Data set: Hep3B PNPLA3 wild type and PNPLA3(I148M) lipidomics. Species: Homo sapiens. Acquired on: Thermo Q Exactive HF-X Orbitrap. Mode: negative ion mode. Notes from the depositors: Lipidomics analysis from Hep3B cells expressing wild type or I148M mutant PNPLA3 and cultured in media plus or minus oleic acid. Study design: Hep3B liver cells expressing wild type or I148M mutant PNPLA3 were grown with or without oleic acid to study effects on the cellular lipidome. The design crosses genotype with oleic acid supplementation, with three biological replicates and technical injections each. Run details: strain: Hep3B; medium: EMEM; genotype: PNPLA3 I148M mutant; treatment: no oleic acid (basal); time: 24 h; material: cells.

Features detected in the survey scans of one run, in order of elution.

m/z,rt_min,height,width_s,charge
936.671,16.18,1.2e5,21,-
1150.782,16.18,1.2e5,5,1
860.591,16.18,1.1e5,30,-
708.616,16.18,1.0e5,6,1
958.577,16.18,7.9e4,8,1
1097.860,16.18,6.8e4,12,-
1332.761,16.18,4.5e4,4,1
902.610,16.20,5.9e4,21,1
808.668,16.20,5.6e4,4,-
203.941,16.20,4.6e4,18,-
686.509,16.20,4.2e4,46,-
541.483,16.20,3.5e4,48,-
1274.796,16.21,1.9e5,6,1
836.629,16.21,7.7e4,22,-
1160.805,16.21,6.7e4,5,1
1007.898,16.21,5.3e4,33,-
1342.781,16.21,4.2e4,5,1
848.616,16.22,2.8e5,6,1
752.603,16.22,1.1e5,6,1
684.615,16.22,6.1e4,6,-
1510.935,16.22,5.7e4,6,1
764.603,16.24,2.6e5,7,1
696.615,16.25,1.1e5,6,1
275.076,16.25,4.1e4,31,-
1307.855,16.27,3.7e4,4,1
525.489,16.28,3.4e4,11,-
798.658,16.30,1.1e5,13,-
937.675,16.30,5.8e4,23,-
242.994,16.30,5.6e4,30,-
868.688,16.31,1.4e5,5,1
830.674,16.31,9.9e4,4,-
708.577,16.31,6.7e4,5,-
640.590,16.31,5.5e4,6,-
606.583,16.31,4.3e4,5,-
847.651,16.31,3.5e4,7,1
994.654,16.33,1.0e5,12,1
941.638,16.33,4.6e4,8,1
669.580,16.33,4.2e4,8,-
748.616,16.33,3.9e4,16,-
988.637,16.33,3.8e4,13,-
1055.621,16.33,3.5e4,21,1
797.655,16.34,2.0e5,13,-
927.673,16.34,1.6e5,14,1
894.620,16.34,1.3e5,13,1
704.621,16.34,1.1e5,6,1
642.560,16.34,6.4e4,6,-
218.877,16.34,5.8e4,33,-
799.666,16.34,5.3e4,8,-
750.586,16.34,5.3e4,5,-
971.656,16.34,4.2e4,17,-
1130.629,16.34,3.7e4,9,-
1034.737,16.36,2.2e5,6,1
800.611,16.36,9.9e4,9,-
1061.637,16.36,7.3e4,13,1
861.595,16.36,4.7e4,39,-
780.593,16.36,4.6e4,5,-
920.637,16.36,4.5e4,12,-
840.621,16.36,4.2e4,37,-
1102.722,16.36,3.5e4,5,-
993.651,16.37,1.6e5,16,-
866.589,16.37,1.4e5,26,-
304.914,16.37,1.1e5,163,-
828.576,16.37,5.4e4,21,-
857.578,16.37,4.6e4,5,-
935.581,16.37,3.4e4,7,-
734.593,16.39,8.2e4,5,-
666.605,16.39,6.1e4,6,-
1223.823,16.39,3.4e4,7,-
1141.844,16.39,3.4e4,8,-
1051.828,16.40,1.3e5,6,1
1129.624,16.40,5.1e4,15,-
983.841,16.42,1.3e5,7,1
850.633,16.42,7.6e4,7,1
812.620,16.45,9.1e4,9,-
1264.753,16.45,9.0e4,6,1
1221.820,16.45,8.4e4,9,1
224.880,16.45,7.6e4,29,-
1310.750,16.45,7.2e4,6,1
1175.816,16.45,5.1e4,4,-
1238.751,16.45,4.7e4,5,1
1266.834,16.45,4.7e4,7,-
779.550,16.45,4.4e4,4,-
1452.741,16.45,3.8e4,4,-
299.259,16.45,3.5e4,17,-
643.459,16.45,3.5e4,12,-
1316.767,16.46,2.8e5,5,1
1170.765,16.46,2.6e5,5,1
222.878,16.46,1.6e5,72,-
1384.756,16.46,1.0e5,6,1
1197.785,16.46,8.7e4,8,1
539.505,16.46,6.3e4,84,-
1332.739,16.46,5.5e4,5,1
482.336,16.46,3.9e4,9,-
738.582,16.46,3.7e4,38,-
1232.808,16.46,3.6e4,5,-
474.286,16.46,3.6e4,28,-
830.607,16.48,2.2e5,5,1
912.669,16.48,6.8e4,23,-
344.979,16.48,6.3e4,90,-
1494.940,16.48,5.1e4,6,1
1378.738,16.48,3.8e4,7,-
1400.723,16.48,3.7e4,5,-
760.609,16.49,1.0e5,5,-
910.659,16.51,1.9e5,8,1
692.620,16.51,1.6e5,5,-
274.977,16.51,6.0e4,20,-
1206.807,16.51,3.9e4,7,1
684.615,16.51,3.6e4,6,-
746.591,16.52,3.1e5,5,1
368.961,16.52,7.2e4,46,-
939.680,16.52,7.0e4,22,-
685.544,16.52,6.5e4,5,-
796.669,16.52,5.7e4,5,-
753.532,16.52,5.0e4,5,-
1385.888,16.52,4.8e4,6,1
874.700,16.54,2.7e5,5,1
668.577,16.54,8.4e4,5,1
556.501,16.54,6.0e4,9,-
632.599,16.54,5.2e4,5,-
248.889,16.54,4.6e4,14,-
695.595,16.54,4.2e4,5,-
248.948,16.54,4.0e4,8,-
898.700,16.55,1.8e5,6,1
835.682,16.55,5.2e4,17,-
942.688,16.55,4.4e4,5,-
1291.861,16.55,4.2e4,5,1
966.687,16.57,3.6e4,5,-
711.559,16.57,3.5e4,5,-
852.693,16.57,3.4e4,4,-
1165.767,16.60,9.3e4,15,1
730.577,16.60,8.0e4,7,1
708.615,16.60,5.1e4,6,-
1397.888,16.62,1.7e5,8,1
1208.823,16.62,6.0e4,7,1
776.602,16.62,4.9e4,5,-
385.939,16.62,4.2e4,35,-
719.586,16.63,8.4e4,22,-
1191.780,16.63,5.1e4,14,-
1465.874,16.63,3.9e4,6,-
892.605,16.63,3.7e4,6,-
854.591,16.65,4.4e4,13,1
1613.368,16.65,4.4e4,4,1
786.602,16.66,2.9e5,10,1
624.594,16.66,1.7e5,6,1
894.661,16.66,5.7e4,21,-
674.485,16.66,5.1e4,28,-
874.655,16.66,3.9e4,18,-
796.629,16.68,1.7e5,5,-
718.614,16.68,4.6e4,5,-
372.902,16.68,4.5e4,12,-
701.509,16.68,3.8e4,41,-
248.887,16.68,3.5e4,22,-
848.617,16.69,2.3e5,6,1
728.641,16.69,2.0e5,5,1
666.603,16.69,1.1e5,5,-
830.593,16.69,8.8e4,56,1
1210.804,16.69,5.2e4,7,1
348.954,16.69,4.9e4,46,-
296.893,16.69,4.7e4,10,-
213.910,16.69,4.3e4,16,-
877.701,16.69,4.3e4,17,-
790.602,16.69,4.1e4,6,-
362.875,16.69,4.1e4,26,-
400.909,16.69,3.9e4,18,-
227.982,16.69,3.7e4,41,-
230.986,16.69,3.6e4,78,-
648.470,16.69,3.6e4,26,-
1192.784,16.69,3.6e4,15,-
654.605,16.71,1.2e5,5,1
722.592,16.71,1.0e5,6,1
845.724,16.71,4.5e4,4,-
1086.729,16.71,4.2e4,8,-
791.610,16.71,3.9e4,13,-
650.868,16.71,3.4e4,19,-
895.665,16.71,3.4e4,15,-
1018.742,16.72,2.8e5,10,1
858.624,16.72,1.8e5,19,-
241.996,16.72,1.1e5,16,-
214.500,16.72,9.4e4,7,-
786.659,16.72,7.6e4,14,-
280.983,16.72,5.4e4,68,-
288.140,16.72,4.5e4,52,-
975.633,16.72,4.5e4,19,-
531.408,16.72,3.4e4,64,-
300.096,16.74,1.3e5,115,-
1049.638,16.74,6.3e4,16,-
1194.808,16.74,4.5e4,4,-
275.076,16.74,4.2e4,46,-
486.003,16.75,3.4e4,28,-
836.617,16.77,2.3e5,6,1
1059.890,16.77,1.4e5,5,1
785.652,16.77,1.3e5,16,-
981.651,16.77,1.1e5,16,1
896.637,16.77,1.0e5,14,1
874.595,16.77,7.0e4,6,1
1001.843,16.77,6.9e4,6,1
826.678,16.78,1.7e5,5,1
940.671,16.78,1.5e5,5,1
991.903,16.78,1.2e5,6,1
1125.847,16.78,8.7e4,6,1
862.658,16.78,7.0e4,4,-
864.653,16.78,5.3e4,4,-
1182.810,16.80,1.6e5,8,1
249.032,16.80,3.6e4,62,-
1131.763,16.81,1.0e5,5,1
859.628,16.81,8.2e4,21,-
950.692,16.84,2.4e5,6,1
758.607,16.84,9.4e4,9,1
836.697,16.84,8.9e4,4,-
899.695,16.84,5.4e4,4,-
764.587,16.86,6.7e4,5,-
580.576,16.86,3.4e4,16,-
678.604,16.87,8.0e4,5,-
640.580,16.87,7.7e4,6,1
1427.898,16.89,1.0e5,5,1
936.670,16.89,4.7e4,13,-
752.642,16.89,4.0e4,6,-
536.884,16.89,3.5e4,27,-
718.636,16.90,1.4e5,7,1
741.653,16.90,1.2e5,6,-
786.625,16.90,1.1e5,6,1
452.923,16.90,9.4e4,48,-
809.639,16.90,8.8e4,7,1
850.633,16.90,6.9e4,8,1
229.905,16.90,4.5e4,46,-
1045.861,16.90,3.6e4,17,-
1057.748,16.92,1.9e5,10,1
1262.796,16.92,7.6e4,6,1
1031.733,16.92,3.5e4,11,-
698.631,16.94,4.6e4,5,-
764.612,16.94,4.5e4,14,-
824.619,16.95,1.0e5,8,-
782.611,16.95,5.8e4,32,1
796.630,16.95,4.2e4,13,-
1083.764,16.97,1.5e5,11,1
861.594,16.97,5.1e4,45,-
697.612,16.97,4.1e4,6,-
716.617,16.97,3.5e4,46,-
722.590,16.97,3.4e4,9,-
520.910,16.98,1.1e5,44,-
244.900,16.98,7.2e4,46,-
706.636,16.98,4.5e4,6,-
840.621,17.00,4.4e4,20,-
300.975,17.03,6.3e4,47,-
1089.669,17.03,4.2e4,18,-
942.621,17.04,4.8e4,5,-
1096.856,17.06,1.1e5,69,-
582.880,17.06,3.9e4,22,-
1141.843,17.06,3.4e4,22,-
873.678,17.07,2.4e5,6,1
848.658,17.07,1.9e5,4,1
992.663,17.07,1.7e5,6,1
970.667,17.07,1.3e5,6,1
1060.650,17.07,5.6e4,4,-
426.404,17.07,3.8e4,22,-
766.618,17.09,2.3e5,5,1
771.640,17.09,7.8e4,10,1
825.686,17.09,7.6e4,8,1
588.898,17.09,4.9e4,20,-
983.732,17.09,4.6e4,12,1
1365.898,17.09,4.6e4,7,1
841.628,17.09,3.5e4,16,-
953.694,17.10,2.2e5,15,1
1479.890,17.10,1.7e5,5,1
698.631,17.10,1.4e5,5,1
781.607,17.10,8.6e4,58,-
1009.747,17.10,4.4e4,21,-
1021.682,17.12,8.7e4,15,1
326.188,17.12,4.1e4,78,-
936.594,17.13,6.7e4,6,-
778.610,17.13,5.0e4,6,1
838.634,17.13,4.4e4,6,-
868.605,17.15,2.0e5,6,1
496.482,17.15,8.8e4,113,-
1004.580,17.15,4.4e4,4,-
1044.856,17.15,4.2e4,4,1
920.676,17.15,4.2e4,28,-
212.964,17.15,3.8e4,118,-
848.693,17.15,3.7e4,8,-
595.567,17.15,3.4e4,28,-
744.598,17.16,4.5e4,50,-
720.590,17.16,4.4e4,46,-
297.059,17.16,3.9e4,63,-
770.608,17.19,3.8e4,6,-
723.626,17.21,4.6e4,4,-
696.608,17.22,6.4e4,4,-
736.612,17.24,1.7e5,6,1
889.675,17.24,1.2e5,33,1
736.646,17.24,4.8e4,4,-
804.633,17.24,4.6e4,4,-
826.561,17.24,3.9e4,34,-
668.620,17.25,2.1e5,6,1
914.686,17.27,1.6e5,18,1
795.636,17.27,8.8e4,14,-
820.645,17.27,7.8e4,25,1
986.608,17.27,5.3e4,5,-
985.637,17.27,4.4e4,18,-
918.617,17.28,1.8e5,5,1
917.650,17.28,7.0e4,15,-
214.499,17.28,6.9e4,6,-
1063.654,17.30,2.1e5,19,1
989.650,17.30,1.9e5,14,-
694.633,17.30,1.6e5,5,1
650.517,17.30,6.0e4,39,-
1109.646,17.30,4.6e4,7,-
757.647,17.30,4.2e4,32,-
922.690,17.30,4.0e4,13,-
1261.595,17.30,4.0e4,6,-
1035.763,17.30,3.6e4,8,-
876.643,17.31,2.1e5,6,1
888.670,17.31,1.9e5,33,-
1131.641,17.31,1.4e5,19,1
1057.636,17.31,1.1e5,11,-
510.497,17.31,1.0e5,101,1
481.332,17.31,8.9e4,13,-
710.650,17.31,8.6e4,10,-
473.283,17.31,8.1e4,17,-
567.536,17.31,5.3e4,46,-
773.642,17.31,4.6e4,31,-
303.913,17.31,4.2e4,23,-
1079.629,17.31,4.2e4,20,-
1743.375,17.31,4.1e4,10,-
265.148,17.31,4.0e4,52,-
594.592,17.31,4.0e4,8,-
896.676,17.33,1.5e5,21,1
1029.869,17.33,1.3e5,9,1
1125.849,17.33,1.1e5,6,1
1002.847,17.33,1.0e5,5,1
973.671,17.33,9.0e4,14,1
911.706,17.33,7.1e4,14,-
1062.769,17.33,6.1e4,4,-
629.443,17.33,5.8e4,31,-
945.729,17.33,5.7e4,12,-
946.732,17.33,5.6e4,12,-
979.694,17.33,3.8e4,10,-
214.928,17.33,3.5e4,16,-
861.153,17.33,3.5e4,7,-
1013.716,17.33,3.5e4,5,-
1001.841,17.34,9.3e4,6,-
1674.382,17.34,9.2e4,11,1
990.653,17.34,9.1e4,17,-
943.653,17.34,8.9e4,14,1
214.503,17.34,8.8e4,9,-
685.506,17.34,8.7e4,50,1
1125.623,17.34,6.7e4,17,1
1041.659,17.34,6.2e4,13,1
1193.610,17.34,5.7e4,12,1
1008.898,17.34,5.3e4,15,-
329.233,17.34,5.0e4,14,-
962.685,17.34,4.4e4,10,-
991.902,17.36,2.2e5,6,1
1059.890,17.36,2.1e5,7,1
747.616,17.36,1.7e5,76,-
849.662,17.36,1.5e5,13,-
778.638,17.36,7.7e4,14,1
1011.641,17.36,7.4e4,13,1
812.585,17.36,5.8e4,17,-
1742.368,17.36,4.1e4,7,-
214.923,17.36,3.5e4,18,-
530.310,17.36,3.5e4,30,-
780.635,17.37,2.4e5,5,1
712.646,17.37,2.0e5,5,1
611.561,17.37,6.7e4,15,-
852.392,17.37,5.6e4,7,-
867.084,17.37,4.9e4,14,-
741.568,17.37,4.8e4,19,-
964.702,17.37,4.7e4,17,-
229.144,17.37,4.1e4,11,-
595.325,17.37,3.7e4,13,-
912.711,17.37,3.4e4,6,-
664.625,17.39,3.1e5,5,1
1276.812,17.39,2.9e5,5,1
1344.797,17.39,8.2e4,4,-
1162.820,17.39,7.6e4,6,1
1058.640,17.39,6.0e4,19,-
1198.796,17.39,5.9e4,4,1
858.709,17.39,4.6e4,4,2
723.497,17.39,3.8e4,41,-
860.143,17.39,3.7e4,7,-
732.613,17.40,1.7e5,5,1
801.677,17.40,6.7e4,13,-
876.684,17.40,6.3e4,18,-
1199.628,17.40,6.1e4,20,1
675.495,17.40,4.3e4,66,-
525.470,17.40,3.4e4,32,-
634.614,17.42,1.7e5,7,-
670.591,17.43,2.2e5,7,1
697.610,17.43,1.7e5,6,1
894.620,17.43,7.8e4,12,1
713.538,17.43,7.1e4,35,-
243.160,17.43,4.1e4,17,-
668.621,17.45,1.4e5,5,1
710.628,17.45,1.3e5,4,1
778.616,17.45,1.2e5,4,-
794.597,17.45,8.8e4,7,1
736.612,17.45,7.5e4,4,1
862.654,17.46,6.9e4,25,-
659.455,17.46,4.2e4,15,-
850.669,17.46,4.1e4,13,1
1267.615,17.46,3.7e4,26,-
